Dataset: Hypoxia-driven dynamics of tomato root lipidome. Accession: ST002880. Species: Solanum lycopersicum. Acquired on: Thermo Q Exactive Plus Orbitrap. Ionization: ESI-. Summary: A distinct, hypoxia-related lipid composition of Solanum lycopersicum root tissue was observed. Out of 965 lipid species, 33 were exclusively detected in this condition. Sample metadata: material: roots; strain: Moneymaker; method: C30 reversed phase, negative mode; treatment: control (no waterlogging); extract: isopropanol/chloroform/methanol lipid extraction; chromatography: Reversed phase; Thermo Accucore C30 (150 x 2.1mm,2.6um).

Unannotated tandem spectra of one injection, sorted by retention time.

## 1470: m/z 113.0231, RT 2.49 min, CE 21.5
68.994:100

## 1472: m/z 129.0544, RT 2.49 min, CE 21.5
70.963:100 84.983:29 85.028:46 99.924:67 123.019:14 129.054:34

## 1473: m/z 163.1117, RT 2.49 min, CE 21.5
57.974:17 80.104:12 90.122:13 115.109:12 115.920:28 116.927:77 118.923:73 118.991:31 119.049:100 119.907:27 128.927:13 134.894:37

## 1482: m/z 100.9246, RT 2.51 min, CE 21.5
99.924:36 100.902:1 100.925:39 100.932:100 100.965:1 101.023:1

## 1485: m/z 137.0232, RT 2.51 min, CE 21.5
67.998:5 70.943:5 93.033:97 108.020:7 137.023:100

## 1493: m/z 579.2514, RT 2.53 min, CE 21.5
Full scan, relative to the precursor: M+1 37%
68.953:7 68.994:11 112.984:100

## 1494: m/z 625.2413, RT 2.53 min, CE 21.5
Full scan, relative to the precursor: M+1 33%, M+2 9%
69.097:13 69.101:5 100.932:20 115.919:47 158.974:100 163.032:9

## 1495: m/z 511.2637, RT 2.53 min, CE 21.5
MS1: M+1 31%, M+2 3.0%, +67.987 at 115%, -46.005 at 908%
112.984:10 163.033:100 165.029:3 465.258:10

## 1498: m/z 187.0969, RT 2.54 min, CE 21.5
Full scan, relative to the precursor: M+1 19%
97.930:2 98.938:2 99.925:3 100.932:2 113.925:4 115.919:3 116.927:2 125.096:43 126.099:2 142.897:4 143.049:2 143.898:3 158.892:4 159.893:6 169.086:3 187.097:100

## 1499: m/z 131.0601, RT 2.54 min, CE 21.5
53.080:2 59.012:3 85.064:7 87.044:15 87.990:2 98.938:3 99.924:18 113.925:45 131.060:100

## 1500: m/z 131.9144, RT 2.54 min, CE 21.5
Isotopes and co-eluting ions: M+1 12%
99.924:6 100.932:5 115.919:100

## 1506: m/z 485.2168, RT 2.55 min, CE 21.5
112.984:12 131.060:5 147.055:100 337.218:87

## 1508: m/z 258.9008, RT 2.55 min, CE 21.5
99.924:5 200.858:100

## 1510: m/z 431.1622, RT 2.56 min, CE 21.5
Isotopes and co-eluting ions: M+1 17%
68.994:7 112.984:100 163.032:17 299.329:3

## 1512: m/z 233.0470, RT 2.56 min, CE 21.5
70.893:7 83.048:2 111.008:1 129.019:2 159.066:2 163.033:2 188.942:1 205.044:2 223.741:1 233.047:100

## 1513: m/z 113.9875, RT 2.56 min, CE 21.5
50.938:5 68.994:100 69.998:86 97.930:43 113.988:15

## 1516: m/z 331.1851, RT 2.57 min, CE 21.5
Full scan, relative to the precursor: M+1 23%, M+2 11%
58.015:1 66.064:2 147.054:3 162.025:5 163.033:44 240.826:3 303.191:21 328.037:2 331.185:100

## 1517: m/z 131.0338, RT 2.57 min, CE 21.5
50.960:6 85.064:12 87.039:5 87.044:30 98.938:6 99.924:43 113.925:100 131.033:15

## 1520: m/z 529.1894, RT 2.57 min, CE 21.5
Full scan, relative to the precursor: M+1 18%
61.987:18 100.932:13 107.894:6 112.984:18 115.919:38 140.182:5 158.975:100 163.033:42 165.028:13 424.088:6 477.957:6

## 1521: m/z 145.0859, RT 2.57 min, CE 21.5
99.924:6 100.932:65 101.932:6 115.919:100 116.919:10 116.927:5

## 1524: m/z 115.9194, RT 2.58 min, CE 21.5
70.909:2 70.913:1 99.924:11 115.919:100

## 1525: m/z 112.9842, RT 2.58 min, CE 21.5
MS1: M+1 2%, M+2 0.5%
68.994:100 69.164:4 112.984:9

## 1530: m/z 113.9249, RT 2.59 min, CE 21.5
68.994:18 69.998:17 75.055:1 76.874:1 97.930:10 113.925:100

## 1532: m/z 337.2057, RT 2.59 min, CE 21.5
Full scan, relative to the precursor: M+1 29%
69.006:32 69.010:100 246.824:12

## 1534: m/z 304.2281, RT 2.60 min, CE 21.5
99.924:3 100.932:3 115.919:6 116.927:2 123.843:1 144.922:6 164.037:1 181.915:1 199.850:7 200.089:1 200.858:11 304.228:100

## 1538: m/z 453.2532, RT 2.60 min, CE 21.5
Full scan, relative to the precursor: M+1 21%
163.032:4 165.978:2 255.233:5 256.236:7 453.253:100

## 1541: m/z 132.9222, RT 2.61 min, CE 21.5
100.932:8 115.919:100 116.920:4 132.922:18

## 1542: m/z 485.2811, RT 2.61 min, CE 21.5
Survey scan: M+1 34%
112.984:6 131.060:3 147.055:100 337.218:86 485.282:13

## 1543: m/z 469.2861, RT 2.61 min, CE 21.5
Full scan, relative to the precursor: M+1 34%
131.060:100 163.033:3 337.217:38 469.287:11

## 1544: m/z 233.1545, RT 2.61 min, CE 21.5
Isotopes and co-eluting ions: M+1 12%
71.066:2 83.049:1 129.019:1 159.066:1 188.941:1 233.154:100

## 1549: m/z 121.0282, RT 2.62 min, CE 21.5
55.504:2 69.786:5 69.790:15 88.614:2 94.029:3 99.296:1 121.028:100

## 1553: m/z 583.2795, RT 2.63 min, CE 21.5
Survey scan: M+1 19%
51.934:4 61.980:4 68.912:4 68.994:10 69.052:100 95.863:4 112.984:84 116.927:10 131.060:72 158.974:4 163.032:11 165.979:4 337.218:30 469.285:48 469.346:6 546.247:5 565.947:4

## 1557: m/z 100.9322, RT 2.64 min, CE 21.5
99.924:31 100.899:1 100.925:30 100.932:100 100.962:1

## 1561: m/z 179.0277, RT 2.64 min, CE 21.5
59.012:3 70.096:1 71.012:2 89.023:2 90.996:2 115.919:3 131.060:2 134.874:11 134.987:17 145.039:3 146.048:13 147.055:2 150.953:3 162.025:8 179.028:100

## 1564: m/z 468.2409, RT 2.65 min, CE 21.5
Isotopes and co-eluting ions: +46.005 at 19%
131.060:7 163.033:100 164.036:42 165.028:12 166.032:4 337.217:3 354.216:4 468.238:8

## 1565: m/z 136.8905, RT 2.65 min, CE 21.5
56.088:2 93.033:38 136.891:100

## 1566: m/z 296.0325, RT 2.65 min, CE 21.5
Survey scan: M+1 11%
52.000:1 116.012:1 147.828:1 171.102:2 195.138:4 277.217:8 278.220:3 296.032:100

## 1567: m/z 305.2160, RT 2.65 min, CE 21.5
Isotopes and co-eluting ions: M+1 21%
79.957:2 82.010:1 85.937:1 124.921:1 173.907:1 201.859:4 225.925:1 246.822:1 281.833:2 283.238:2 305.213:100

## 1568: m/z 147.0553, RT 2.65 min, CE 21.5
90.922:21 90.932:60 91.930:31 93.946:34 100.924:19 100.932:11 102.930:52 102.947:10 115.919:33 116.920:12 117.917:100 117.924:17 119.924:13 147.055:52

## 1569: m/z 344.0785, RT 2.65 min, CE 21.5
80.960:2 97.918:2 99.924:20 100.932:7 115.919:16 144.922:15 149.936:7 193.926:6 299.096:34 344.079:100
